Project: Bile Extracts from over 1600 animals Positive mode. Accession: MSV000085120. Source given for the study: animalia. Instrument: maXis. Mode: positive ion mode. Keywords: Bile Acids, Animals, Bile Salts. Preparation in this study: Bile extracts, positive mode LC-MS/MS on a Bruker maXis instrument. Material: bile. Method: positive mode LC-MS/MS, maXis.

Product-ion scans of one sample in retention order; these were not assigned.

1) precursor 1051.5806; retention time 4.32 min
STRONG [>50%]: 538.281
MEDIUM [10-50%]: 480.275,462.267,498.289,516.299,539.280,463.274,1031.598,481.280
WEAK [<10%]: 499.283,517.295,1032.608,540.276,337.258,500.289,538.165,533.335,520.270,464.270,482.283,1033.608,560.274,518.300,521.277,1033.526,1034.599,500.246,480.192,516.186,536.259,1032.471,561.246,338.258,1013.596,1034.561,501.284

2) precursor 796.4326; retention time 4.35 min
STRONG [>50%]: 462.266,538.281
MEDIUM [10-50%]: 480.279,463.268,539.287,520.267,498.288,337.256,560.276,502.263
WEAK [<10%]: 481.269,540.284,464.262,516.297,521.280,338.261,395.251,561.262,538.191,501.221,498.219,522.269,413.267,126.023,484.219,521.229,503.264,517.296,414.246,538.131,518.230,520.190,465.279,539.200,148.004,519.208

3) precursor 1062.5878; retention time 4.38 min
STRONG [>50%]: 480.276,462.269,498.287
MEDIUM [10-50%]: 538.279,516.299,481.283,463.257,560.260,499.294,517.306,464.270,319.240,482.292
WEAK [<10%]: 561.274,1031.582,1053.590,499.251,540.277,1032.573,538.162,539.246,520.264,413.289,500.244,516.215,560.212,493.259,1033.583,500.291,482.202,1054.586,518.303,1051.602,455.716,463.206,517.222

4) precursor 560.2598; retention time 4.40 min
STRONG [>50%]: 560.261
WEAK [<10%]: 337.251,558.252,126.030,148.011,338.257,161.128,503.248,205.054,554.218,114.099,516.182,159.121,125.984,253.198,540.233,276.116,166.092,313.146,524.203,98.064,243.180,534.177,216.141,131.089,272.054,351.324,536.242,478.340,317.239,464.271,253.158,237.106,310.159,465.234

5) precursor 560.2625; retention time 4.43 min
STRONG [>50%]: 560.261
MEDIUM [10-50%]: 161.132
WEAK [<10%]: 337.257,253.199,554.247,538.232,173.135,558.264,225.171,557.232,524.249,197.132,171.123,558.219,227.179,427.289,464.282,160.135,221.122,486.217,99.079,544.676,247.147,105.079,281.229,327.139,276.976,161.183,482.353,554.217,262.122,541.267,242.006,379.295,147.122,206.133

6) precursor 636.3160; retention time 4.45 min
STRONG [>50%]: 148.007,486.265
MEDIUM [10-50%]: 487.264,504.271,150.007,488.237
WEAK [<10%]: 486.196,486.159,505.286,149.005,487.168,504.193,126.030,311.180,502.253,548.256,561.261,166.016,336.125,578.302,226.190,466.295,218.067,361.242,121.109,173.039,339.253,421.193,520.263,296.134,491.304,301.167

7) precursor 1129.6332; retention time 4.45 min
STRONG [>50%]: 462.267,480.278
MEDIUM [10-50%]: 498.287,463.271,516.297,337.252,481.285,538.284,464.256
WEAK [<10%]: 499.289,520.262,560.252,482.271,338.258,517.302,500.293,483.291,126.027,229.177,521.284,465.247,421.213,496.247,502.258,496.285,658.303,517.262,208.076,516.185,518.252,112.087,499.224,460.260,480.151,561.260,338.206

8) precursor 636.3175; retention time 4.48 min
STRONG [>50%]: 148.008
MEDIUM [10-50%]: 486.257,484.231
WEAK [<10%]: 149.016,150.000,487.273,509.281,504.279,485.243,167.110,359.229,369.223,596.296,437.302,319.213,138.058,560.265,230.162,463.252,474.269,245.083,276.186

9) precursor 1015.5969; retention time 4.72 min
STRONG [>50%]: 462.265,464.280
MEDIUM [10-50%]: 480.276,463.274,337.249,522.288,498.291,465.283,481.270,520.272,482.280
WEAK [<10%]: 499.296,544.270,338.264,516.301,466.293,463.184,486.273,504.264,481.212,538.253,201.163,524.223,480.195,395.244,339.271,319.224,500.290,521.273,545.286,560.258,482.226,522.197,465.177,539.266,478.249

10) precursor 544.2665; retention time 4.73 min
STRONG [>50%]: 544.269
MEDIUM [10-50%]: 542.254
WEAK [<10%]: 381.306,281.227,253.193,526.270,541.246,255.213,159.081,184.078,279.206,413.288,399.307,221.160,328.141,247.078,211.126,524.207,123.083,292.104,290.178,382.305,527.262,158.067,173.098,443.332,227.175,277.137,338.252,494.027,321.263,208.104,518.216,99.064,125.035,198.140

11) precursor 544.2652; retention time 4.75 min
STRONG [>50%]: 544.263
WEAK [<10%]: 526.245,542.237,339.285,489.292,215.184,321.252,464.292,241.987,169.101,339.231,253.186,171.127,281.236,249.177,381.298,409.335,271.161,527.237,115.081,488.289,526.198,204.005,464.340,524.192,271.213,291.196,127.119,257.181,538.246,121.106,539.225,541.236,246.192,105.080,213.152

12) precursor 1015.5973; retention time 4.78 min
STRONG [>50%]: 464.282
MEDIUM [10-50%]: 462.269,465.284,522.286,480.279,500.305,482.293,463.271,504.274,498.289
WEAK [<10%]: 466.284,523.284,483.289,337.257,524.288,486.253,339.255,501.307,522.195,464.169,516.282,397.279,481.292,502.246,505.274,502.299,538.292,965.492,499.289,467.287,485.288,538.250,525.284,338.258,201.171,523.212
